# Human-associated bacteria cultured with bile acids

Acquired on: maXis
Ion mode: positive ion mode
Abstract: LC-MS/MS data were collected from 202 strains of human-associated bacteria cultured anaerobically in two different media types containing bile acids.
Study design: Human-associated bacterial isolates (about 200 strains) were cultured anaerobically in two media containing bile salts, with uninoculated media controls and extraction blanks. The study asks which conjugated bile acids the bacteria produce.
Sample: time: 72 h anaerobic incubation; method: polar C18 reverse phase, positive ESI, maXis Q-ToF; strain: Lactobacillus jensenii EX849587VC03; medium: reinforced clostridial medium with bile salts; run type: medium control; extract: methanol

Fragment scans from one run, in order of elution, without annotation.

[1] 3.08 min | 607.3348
86.077:11 120.064:5 133.043:5 136.061:12 183.136:8 185.151:8 213.077:18 213.149:11 214.078:5 217.119:6 230.102:100 231.106:12 261.114:7 337.218:19 338.222:7 365.214:17 399.197:5 400.209:4 408.187:5 478.291:5 512.289:5 594.328:10

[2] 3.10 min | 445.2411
120.064:10 127.070:16 136.060:100 137.064:7 155.067:26 156.070:8 173.114:6 183.137:9 217.122:57 218.125:11 229.144:93 230.146:7 235.134:48 236.137:8 245.118:42 263.130:15 286.167:34 337.213:7 383.224:51 384.225:7 399.198:30 400.197:7

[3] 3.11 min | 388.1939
120.065:49 171.137:100 177.086:22 197.115:27 199.104:20 199.136:40 256.091:20 258.103:22 297.137:42 311.130:40 320.136:68 342.175:24 346.156:25 346.666:49 359.169:22 360.150:28 361.660:45 362.160:43 368.659:31 369.164:28 369.674:41 385.161:26

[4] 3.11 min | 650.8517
86.076:6 120.066:7 133.047:5 136.063:6 155.067:6 173.114:15 183.134:7 201.111:26 213.076:6 217.123:5 230.102:100 231.104:17 300.183:17 301.184:6 337.216:11 338.218:4 365.216:13 463.249:7 581.343:4 594.326:15 609.337:11 610.345:10

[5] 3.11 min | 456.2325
119.031:9 120.063:10 136.060:100 137.062:7 138.065:5 153.090:4 217.126:9 219.139:6 229.145:10 235.133:32 236.141:6 245.118:7 247.137:4 292.121:4 325.163:6 371.195:4 393.180:6 405.205:6 408.176:4 426.000:3 439.189:12 453.503:3

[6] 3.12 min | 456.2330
119.032:4 120.065:4 132.090:3 136.061:100 137.063:6 138.064:4 169.084:4 229.145:7 230.146:3 235.134:32 236.128:4 263.128:4 268.915:2 286.172:5 325.159:8 325.666:4 326.138:2 356.154:3 362.162:3 393.183:3 405.209:8 439.200:4

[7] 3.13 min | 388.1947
120.061:40 166.072:47 171.136:91 197.113:18 209.085:16 229.145:18 282.070:19 297.136:22 298.130:33 306.138:18 318.108:20 320.141:32 331.141:21 359.175:15 360.158:23 360.663:29 364.129:16 367.155:26 368.662:100 369.160:28 376.134:16 384.663:44

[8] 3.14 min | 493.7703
86.078:18 116.053:100 120.065:35 127.071:21 136.060:70 155.068:23 183.137:55 198.071:14 211.133:16 217.121:17 229.146:25 235.131:32 240.159:26 245.120:43 251.095:16 270.154:20 337.215:58 338.217:16 366.218:18 394.677:16 399.196:26 453.543:14

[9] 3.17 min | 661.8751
84.025:19 86.077:29 120.062:14 129.085:12 136.058:18 171.066:12 182.065:12 230.105:10 231.087:10 244.115:12 245.105:100 246.105:16 282.178:10 298.171:18 342.166:15 369.243:13 397.243:14 398.243:15 455.270:20 496.311:25 583.319:11 620.339:12

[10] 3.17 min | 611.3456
86.079:14 120.062:7 169.119:13 173.114:6 183.137:7 197.118:17 201.111:6 212.136:8 217.120:11 229.145:7 230.103:9 244.119:5 245.103:100 246.104:7 296.190:33 342.179:10 395.262:20 455.258:8 473.719:6 492.305:7 583.329:14 584.329:11

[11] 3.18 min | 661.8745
86.077:19 110.056:8 120.059:15 130.034:8 156.063:8 182.077:7 187.133:13 229.143:18 235.096:9 242.137:14 245.104:100 246.105:18 298.172:15 342.182:9 345.704:11 397.244:27 427.265:12 428.261:8 455.266:11 497.215:9 583.331:19 584.333:10

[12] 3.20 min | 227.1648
83.064:7 84.060:11 84.942:9 86.077:100 87.079:15 91.032:10 94.044:7 98.078:35 113.016:12 114.039:14 114.074:22 126.082:6 136.092:8 142.936:8 152.923:7 154.144:60 161.073:10 182.146:12 199.168:12 200.173:6 213.029:7 227.162:12

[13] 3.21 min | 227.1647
82.005:5 84.939:23 86.078:100 93.051:5 97.044:6 98.077:9 108.061:5 113.015:6 114.074:33 114.904:6 115.079:8 121.023:5 123.039:7 124.095:5 125.974:6 126.079:6 144.976:8 154.145:63 182.139:17 183.143:5 199.171:14 200.119:6

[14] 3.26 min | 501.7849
86.076:22 103.039:14 136.059:54 137.063:10 155.067:23 183.134:23 185.150:42 213.150:12 217.125:13 229.145:100 230.144:10 245.121:25 246.124:12 263.125:11 286.165:15 302.135:10 371.196:14 383.221:62 399.199:20 400.203:10 408.195:12 463.889:10

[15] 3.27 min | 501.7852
86.077:38 120.064:17 127.071:9 136.063:39 155.068:47 185.153:74 186.152:14 213.150:38 214.155:11 217.121:40 218.132:11 229.143:100 230.150:22 245.116:18 261.107:9 283.127:10 286.167:17 287.172:14 302.142:19 383.220:41 399.200:20 473.275:10

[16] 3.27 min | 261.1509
84.940:3 86.076:4 102.021:2 103.087:3 105.053:12 114.027:5 114.074:7 115.032:4 120.064:100 121.046:3 121.068:4 131.031:3 132.065:7 164.898:3 180.924:3 188.129:13 189.139:3 214.064:3 216.127:6 217.130:6 233.155:4 261.148:3

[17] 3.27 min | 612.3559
86.077:28 120.063:16 136.062:21 167.106:15 171.137:70 173.116:17 183.097:14 197.111:16 199.097:15 199.132:78 227.088:42 229.142:23 245.108:27 247.123:13 341.174:15 342.181:14 344.175:100 345.182:20 455.271:28 456.264:24 583.328:56 584.317:22

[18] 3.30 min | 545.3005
116.052:13 127.070:18 136.061:34 173.116:77 201.110:46 202.110:22 217.123:35 229.145:100 230.145:28 235.133:18 240.156:14 261.114:26 286.168:46 300.192:24 329.110:13 332.189:14 346.956:12 365.211:13 383.227:75 417.414:15 453.190:12 454.210:16

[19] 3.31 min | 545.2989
84.059:12 86.076:26 116.052:16 120.066:24 136.060:28 155.066:29 173.115:100 201.110:48 217.122:14 229.144:83 230.143:14 246.116:18 286.167:14 300.184:14 325.146:17 337.222:13 371.196:16 383.220:54 384.228:14 400.202:16 420.369:11 507.263:11

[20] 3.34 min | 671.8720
86.079:18 110.051:14 112.068:15 120.064:14 127.067:14 152.045:20 169.119:84 197.119:58 229.144:13 296.188:100 297.192:18 341.176:14 342.193:13 344.172:13 367.227:13 388.895:13 395.251:24 406.200:15 430.239:13 533.832:16 595.309:16 617.900:12

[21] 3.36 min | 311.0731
92.031:24 108.027:49 109.031:3 127.033:3 141.037:2 154.047:9 155.053:6 155.997:33 156.062:100 157.001:3 157.067:6 173.044:6 218.012:9 230.069:3 245.094:17 311.074:15

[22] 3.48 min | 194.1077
92.029:7 98.040:6 102.929:10 107.032:65 108.026:12 135.028:100 136.035:9 147.039:5 149.087:9 152.100:10 153.150:9 153.937:8 168.100:8 192.088:7 194.106:21

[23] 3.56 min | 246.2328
81.936:2 86.079:6 88.057:32 102.072:5 106.069:20 120.063:3 122.067:4 125.076:2 127.991:3 132.028:3 132.916:4 138.077:3 154.059:4 158.917:5 160.973:2 184.195:4 186.925:3 192.987:3 208.934:4 228.221:19 243.856:3 246.233:100

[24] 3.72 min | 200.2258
76.906:18 84.940:14 86.076:8 91.034:17 92.039:9 97.974:9 106.976:8 115.982:10 116.125:28 122.931:6 130.953:8 138.938:12 150.095:6 150.992:7 158.959:7 170.989:6 176.965:20 178.878:8 200.227:100

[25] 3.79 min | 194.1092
98.042:28 105.050:11 107.032:69 109.057:9 123.063:11 132.940:9 135.029:100 136.029:11 145.998:15 160.888:8 192.088:9

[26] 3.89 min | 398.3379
98.079:9 116.052:9 119.029:6 142.923:9 155.105:10 169.004:8 182.868:7 236.898:7 277.137:7 282.945:12 283.121:10 297.124:8 314.940:9 321.098:6 330.926:7 332.907:11 346.866:7 353.961:9 356.901:7 377.193:10 396.324:15 398.336:100

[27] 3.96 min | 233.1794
84.939:10 100.973:11 105.051:9 108.942:11 133.049:7 133.086:12 134.034:10 145.046:10 152.937:11 156.038:10 158.977:10 161.080:15 174.130:10 189.952:12 191.026:7 202.121:7 209.076:8 217.145:100 218.141:5 224.978:9 229.026:6 233.178:50

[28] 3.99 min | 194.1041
77.019:5 79.034:4 105.053:5 107.031:33 107.056:7 107.993:5 108.038:8 115.939:5 121.057:6 135.029:100 136.030:7 144.043:4 146.959:4 161.009:5 165.983:4 173.013:6 175.073:5 177.011:5 194.104:18

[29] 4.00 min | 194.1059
107.031:85 110.933:9 129.046:5 134.991:7 135.028:100 152.920:6 163.097:7 166.090:5 170.951:7 192.105:7 194.103:18

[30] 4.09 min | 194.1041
77.017:8 79.034:10 90.886:4 91.011:9 98.038:5 99.927:6 105.025:4 107.031:57 108.035:7 115.964:7 118.899:8 132.914:7 133.050:7 135.029:100 135.073:8 149.948:7 171.025:6 172.940:6 177.009:10 194.107:22

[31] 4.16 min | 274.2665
84.940:16 86.041:11 88.056:36 89.945:9 95.065:8 106.069:25 117.982:9 129.058:10 140.067:9 140.902:8 148.058:9 148.884:11 156.879:12 162.903:13 164.801:9 188.904:9 198.121:9 236.131:8 254.982:9 256.256:45 258.257:11 274.265:100

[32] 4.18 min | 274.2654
84.062:1 88.057:11 89.060:1 102.074:3 102.956:1 103.076:1 104.053:1 106.069:18 107.073:2 186.912:1 192.921:1 203.047:1 212.226:2 213.027:1 216.920:1 230.241:3 247.034:1 256.255:17 257.258:3 269.129:1 272.251:1 274.266:100

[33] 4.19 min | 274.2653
84.940:1 85.083:1 88.057:16 89.059:1 102.074:4 104.054:1 106.068:14 107.071:1 212.225:3 230.239:2 256.254:19 257.255:3 274.266:100

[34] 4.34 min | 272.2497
84.938:7 85.081:11 86.041:41 88.057:59 100.058:41 102.072:14 106.071:32 118.070:8 130.086:8 176.065:9 176.859:10 192.894:10 194.902:8 195.051:10 196.990:8 212.226:11 232.918:8 246.950:10 254.240:100 255.247:12 256.255:61 270.310:29

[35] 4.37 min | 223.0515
77.000:28 84.940:23 90.956:27 119.945:30 150.879:34 151.995:17 164.030:26 164.904:22 190.990:58 191.993:22 193.969:20 195.982:27 203.067:28 205.157:25 207.020:90 208.017:16 209.011:100 210.003:27 210.976:13 211.003:20

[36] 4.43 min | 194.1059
84.939:9 89.945:7 101.931:4 105.051:8 107.031:45 108.036:7 121.031:6 122.000:5 123.070:6 133.085:7 134.032:7 135.028:100 136.029:13 141.047:8 150.090:7 151.109:6 158.042:7 160.011:6 160.912:6 165.017:4 172.949:10

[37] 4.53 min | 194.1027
84.918:5 96.985:5 105.053:11 107.031:26 108.035:20 125.063:7 130.987:3 134.911:5 135.029:100 136.030:6 136.915:6 139.996:4 169.913:7

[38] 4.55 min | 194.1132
91.034:7 102.952:7 105.031:10 106.057:7 107.032:77 108.034:4 118.901:5 118.922:6 135.029:100 136.038:9 142.060:7 142.984:8 176.915:5 178.119:4

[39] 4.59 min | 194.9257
77.017:7 82.011:8 84.940:14 106.057:12 107.032:78 108.037:8 108.901:5 110.044:10 134.925:7 135.028:100 136.029:19 150.100:6 153.006:7 153.099:6 162.902:9 162.997:5

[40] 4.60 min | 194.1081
76.906:3 84.940:5 97.971:4 107.032:32 108.038:11 111.968:3 115.985:3 133.066:4 135.028:100 136.029:8 137.018:5 143.963:5 150.041:4 164.052:5 186.921:5 191.926:5 194.105:12

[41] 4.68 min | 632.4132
159.103:3 245.145:2 247.157:2 337.244:4 355.259:100 356.261:26 357.265:5 373.269:28 374.275:8 410.256:3 419.256:2 428.269:4 428.771:2 431.274:20 432.274:3 437.270:5 447.238:17 448.236:3 465.250:24 466.254:10 483.264:4 484.269:3

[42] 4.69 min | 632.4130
227.167:3 245.145:5 337.246:4 355.257:100 356.261:35 357.268:5 373.268:30 374.273:6 410.254:3 419.254:3 429.229:3 431.272:28 432.275:8 447.237:14 448.243:6 465.249:29 466.253:7 483.261:8 484.260:3

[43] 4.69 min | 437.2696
199.138:24 227.140:9 227.169:12 235.155:10 241.184:9 245.140:26 301.203:10 322.087:9 345.176:16 355.183:11 355.256:100 356.260:14 374.158:10 407.162:23 409.180:66 410.197:19 423.181:10 427.186:46 428.192:22 434.281:48 435.194:9 435.240:13

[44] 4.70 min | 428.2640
147.101:2 159.101:3 161.120:2 199.134:2 213.153:3 245.143:3 247.159:3 319.236:2 337.245:2 355.257:100 356.261:26 357.259:3 373.270:5 411.218:4

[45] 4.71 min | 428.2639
147.102:4 159.102:3 213.153:5 215.167:4 245.143:5 247.159:3 273.175:2 319.234:2 337.248:3 355.257:100 356.262:28 357.266:4 373.268:5 411.216:4

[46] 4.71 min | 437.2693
107.070:8 122.088:7 129.042:7 145.089:8 146.977:9 149.115:7 185.086:7 189.151:7 247.160:12 267.075:7 326.111:8 333.118:6 355.257:100 356.254:15 357.261:10 369.133:10 409.175:55 410.179:9 425.166:7 427.187:18 429.194:8 434.283:79

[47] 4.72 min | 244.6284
81.050:24 91.036:8 93.051:11 97.950:10 105.053:13 107.068:16 119.067:7 145.084:7 163.060:8 169.057:11 170.064:22 171.069:7 183.072:19 190.084:7 191.088:7 196.081:13 197.096:15 203.089:7 206.101:28 215.109:28 224.114:100 233.119:47

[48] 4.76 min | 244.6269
81.050:33 93.051:13 95.067:27 97.949:15 105.051:22 107.067:30 119.068:11 156.052:9 161.061:18 169.057:30 170.066:27 176.066:15 177.071:10 183.077:16 191.089:9 196.081:16 197.095:24 203.091:13 206.101:35 215.109:37 224.115:100 233.120:44

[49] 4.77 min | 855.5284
86.077:5 173.079:5 355.165:4 355.256:6 356.263:6 373.264:5 374.112:4 431.273:23 432.276:11 447.239:46 448.248:13 453.253:54 465.246:67 466.251:29 483.260:14 484.261:14 521.238:4 629.390:5 651.379:8 753.497:4 843.203:4 855.536:100

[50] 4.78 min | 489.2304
80.927:21 82.924:10 119.069:8 147.105:20 159.104:20 271.097:8 337.247:9 353.180:8 429.232:14 431.276:83 432.278:17 433.237:12 434.240:8 447.238:57 453.251:27 454.263:10 456.252:10 465.250:100 466.255:26 471.292:8 483.256:24 489.228:8

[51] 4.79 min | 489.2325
80.930:9 149.115:8 160.109:9 194.214:10 199.137:9 233.106:10 241.141:7 319.244:14 355.251:7 377.155:9 411.224:11 429.223:15 431.272:55 432.274:9 433.230:8 447.237:55 451.217:7 453.258:32 454.264:22 465.245:100 467.252:7 483.259:16

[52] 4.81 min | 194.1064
77.018:7 105.050:9 106.048:7 107.032:45 124.079:6 135.029:100 139.985:6 166.997:9 167.105:5 194.107:16

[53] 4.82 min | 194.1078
78.020:5 81.983:9 83.053:8 84.942:4 98.045:13 107.032:68 108.038:6 108.931:3 113.923:6 132.061:4 135.029:100 136.031:3 144.968:3 147.076:4 150.116:6 151.987:4 156.158:3 160.905:5

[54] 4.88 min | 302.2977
84.940:5 85.080:12 88.057:20 103.034:6 106.068:11 111.058:5 118.974:6 134.926:8 166.038:6 179.128:6 186.909:6 193.018:7 198.899:8 215.075:7 229.018:7 232.094:6 242.912:6 243.226:6 250.927:6 254.195:6 284.289:15 302.299:100

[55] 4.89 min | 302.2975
80.927:3 84.941:3 88.057:15 98.956:3 102.076:14 106.068:21 107.070:4 123.025:3 144.011:4 151.099:4 160.911:4 168.920:3 195.049:3 218.129:4 247.048:3 255.045:5 258.237:3 266.091:5 280.844:3 284.289:9 286.296:4 302.295:100

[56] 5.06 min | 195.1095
81.049:6 82.926:12 83.038:6 91.036:11 107.032:10 107.059:7 117.019:6 134.926:6 135.027:100 136.031:7 171.035:5 174.957:9

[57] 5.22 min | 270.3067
85.081:2 100.093:2 102.108:4 105.056:2 134.986:3 139.988:3 152.963:2 158.176:3 160.910:2 163.038:2 178.920:4 181.082:3 185.060:2 185.195:2 186.211:22 187.218:3 188.226:2 230.241:2 231.948:2 251.216:2 254.242:2 270.309:100

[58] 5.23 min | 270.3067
84.060:2 84.942:2 85.084:2 100.093:1 102.110:5 143.017:1 150.050:1 160.909:1 172.960:1 174.061:1 174.888:1 178.913:1 184.126:1 184.194:6 186.177:1 186.210:29 186.906:1 187.210:3 216.889:1 216.992:1 243.750:1 270.306:100

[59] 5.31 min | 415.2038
91.036:14 92.039:7 119.068:100 120.072:6 135.064:14 160.916:7 184.910:4 215.908:7 222.890:6 259.136:7 278.877:5 312.909:5 334.870:6 345.103:7 350.865:7 395.258:5 398.934:8 413.216:5 413.263:8

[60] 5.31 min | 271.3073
83.115:6 102.110:19 106.070:7 114.107:5 114.898:4 122.994:5 131.955:3 134.990:5 181.981:5 185.192:5 186.208:100 187.216:6 200.141:3 212.224:4 222.121:6 224.929:6 230.924:5 242.915:6 271.309:91

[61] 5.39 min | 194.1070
80.029:6 88.934:3 95.031:5 98.039:4 107.032:58 120.067:7 121.078:11 133.050:6 134.992:6 135.030:100 136.036:6 136.904:6 153.010:4 160.893:4 167.058:7 194.106:6

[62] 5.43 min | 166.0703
84.940:100 91.036:10 102.951:26 109.039:10 124.071:8 125.064:9 128.043:5

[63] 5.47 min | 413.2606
91.035:9 107.067:27 119.070:100 120.070:6 133.063:8 135.066:41 158.992:5 160.950:5 230.917:11 232.893:8 244.905:8 288.861:7 311.894:6 316.830:5 326.913:9 345.050:5 347.059:5 372.870:7 396.255:8 413.263:39
